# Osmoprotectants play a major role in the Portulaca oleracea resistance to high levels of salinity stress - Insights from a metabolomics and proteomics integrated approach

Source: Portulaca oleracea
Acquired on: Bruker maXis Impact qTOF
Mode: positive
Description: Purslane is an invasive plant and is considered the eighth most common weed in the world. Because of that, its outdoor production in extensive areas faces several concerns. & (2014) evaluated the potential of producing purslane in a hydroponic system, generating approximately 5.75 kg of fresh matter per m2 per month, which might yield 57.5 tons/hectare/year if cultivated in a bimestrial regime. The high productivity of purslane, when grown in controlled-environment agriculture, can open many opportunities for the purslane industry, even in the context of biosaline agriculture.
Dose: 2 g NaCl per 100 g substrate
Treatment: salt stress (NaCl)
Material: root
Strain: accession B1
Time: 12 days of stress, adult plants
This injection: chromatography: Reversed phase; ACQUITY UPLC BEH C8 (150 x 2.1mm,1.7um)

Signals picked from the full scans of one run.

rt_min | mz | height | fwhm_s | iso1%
11.91 | 406.330 | 9.5e2 | 9 | -
11.91 | 549.407 | 8.8e2 | 6 | -
11.92 | 458.262 | 9.0e2 | 4 | -
11.93 | 778.234 | 8.7e2 | 8 | -
11.93 | 316.870 | 8.3e2 | 2 | -
11.95 | 654.333 | 9.5e2 | 4 | -
11.95 | 388.256 | 1.2e3 | 17 | -
11.95 | 897.143 | 7.9e2 | 33 | -
11.96 | 344.229 | 1.1e3 | 59 | -
11.97 | 324.153 | 1.2e3 | 19 | -
11.97 | 300.928 | 9.5e2 | 4 | -
11.97 | 313.276 | 7.2e2 | 4 | -
11.98 | 955.188 | 8.2e2 | 16 | -
11.98 | 739.873 | 7.4e2 | 3 | -
11.99 | 486.307 | 1.1e3 | 22 | -
11.99 | 360.324 | 8.4e2 | 15 | -
12.00 | 809.580 | 9.4e2 | 26 | -
12.00 | 780.558 | 7.7e2 | 5 | -
12.00 | 315.156 | 7.4e2 | 4 | -
12.01 | 751.537 | 9.2e2 | 3 | -
12.01 | 473.829 | 8.8e2 | 23 | -
12.01 | 627.591 | 8.6e2 | 16 | -
12.02 | 719.856 | 8.4e2 | 4 | 97
12.02 | 367.114 | 8.4e2 | 16 | -
12.03 | 896.643 | 7.6e2 | 5 | -
12.04 | 926.165 | 9.4e2 | 9 | -
12.04 | 354.284 | 8.6e2 | 11 | -
12.05 | 505.854 | 1.5e3 | 77 | -
12.05 | 368.425 | 7.6e2 | 9 | -
12.06 | 433.332 | 7.6e2 | 8 | -
12.07 | 353.266 | 7.8e2 | 3 | -
12.09 | 638.521 | 1.2e3 | 14 | -
12.10 | 874.970 | 9.1e2 | 4 | -
12.10 | 838.601 | 9.6e2 | 21 | -
12.10 | 867.623 | 8.2e2 | 17 | -
12.11 | 453.785 | 1.1e3 | 16 | -
12.11 | 484.547 | 1.1e3 | 14 | -
12.11 | 297.878 | 9.3e2 | 2 | -
12.11 | 632.549 | 7.6e2 | 3 | -
12.12 | 653.491 | 1.6e3 | 10 | 49
12.12 | 471.796 | 1.3e3 | 10 | -
12.12 | 436.279 | 1.3e3 | 12 | -
12.12 | 984.205 | 9.5e2 | 20 | -
12.13 | 810.081 | 1.0e3 | 7 | -
12.13 | 664.465 | 7.9e2 | 9 | -
12.14 | 816.592 | 8.7e2 | 5 | -
12.15 | 549.407 | 7.4e2 | 6 | -
12.15 | 388.255 | 9.0e2 | 15 | -
12.15 | 353.267 | 8.6e2 | 13 | -
12.15 | 874.586 | 8.3e2 | 7 | -
12.17 | 816.927 | 1.1e3 | 5 | -
12.17 | 739.873 | 9.4e2 | 7 | -
12.17 | 526.430 | 8.4e2 | 3 | -
12.18 | 362.865 | 7.6e2 | 10 | -
12.18 | 797.246 | 7.4e2 | 8 | -
12.18 | 720.527 | 7.4e2 | 7 | -
12.19 | 585.525 | 8.8e2 | 14 | -
12.20 | 1013.229 | 9.2e2 | 8 | -
12.20 | 739.538 | 1.0e3 | 26 | -
12.20 | 661.815 | 8.8e2 | 3 | 100
12.20 | 523.865 | 8.2e2 | 8 | -
12.23 | 681.495 | 9.9e2 | 13 | -
12.24 | 780.558 | 8.0e2 | 11 | -
12.25 | 855.623 | 8.2e2 | 10 | -
12.25 | 925.664 | 8.2e2 | 15 | -
12.25 | 758.886 | 1.2e3 | 35 | -
12.25 | 720.190 | 7.8e2 | 8 | -
12.26 | 868.122 | 9.8e2 | 35 | -
12.26 | 471.796 | 9.6e2 | 35 | -
12.27 | 306.894 | 9.6e2 | 26 | -
12.27 | 367.113 | 7.6e2 | 3 | -
12.28 | 810.081 | 8.8e2 | 4 | -
12.29 | 874.971 | 8.4e2 | 3 | -
12.29 | 778.232 | 8.3e2 | 15 | -
12.30 | 359.316 | 9.8e2 | 3 | -
12.30 | 751.540 | 1.1e3 | 6 | -
12.30 | 482.406 | 8.4e2 | 13 | -
12.30 | 722.518 | 8.1e2 | 6 | -
12.31 | 897.143 | 9.6e2 | 24 | -
12.31 | 836.276 | 8.9e2 | 15 | -
12.32 | 797.580 | 9.9e2 | 9 | -
12.32 | 523.866 | 7.2e2 | 8 | -
12.33 | 809.578 | 9.8e2 | 11 | -
12.33 | 433.331 | 8.1e2 | 7 | -
12.34 | 719.854 | 8.8e2 | 10 | -
12.35 | 461.363 | 7.8e2 | 4 | -
12.35 | 468.389 | 8.2e2 | 4 | -
12.36 | 473.829 | 9.2e2 | 17 | -
12.36 | 368.427 | 7.7e2 | 7 | -
12.37 | 797.915 | 8.4e2 | 9 | -
12.38 | 758.552 | 7.7e2 | 8 | -
12.40 | 482.406 | 9.4e2 | 43 | -
12.40 | 1012.727 | 7.4e2 | 7 | -
12.40 | 549.407 | 9.1e2 | 39 | -
12.40 | 354.283 | 8.8e2 | 6 | -
12.41 | 664.466 | 7.9e2 | 9 | -
12.42 | 681.494 | 9.6e2 | 6 | -
12.42 | 816.928 | 9.3e2 | 10 | -
12.43 | 839.101 | 1.0e3 | 3 | -
12.43 | 486.307 | 9.6e2 | 24 | -
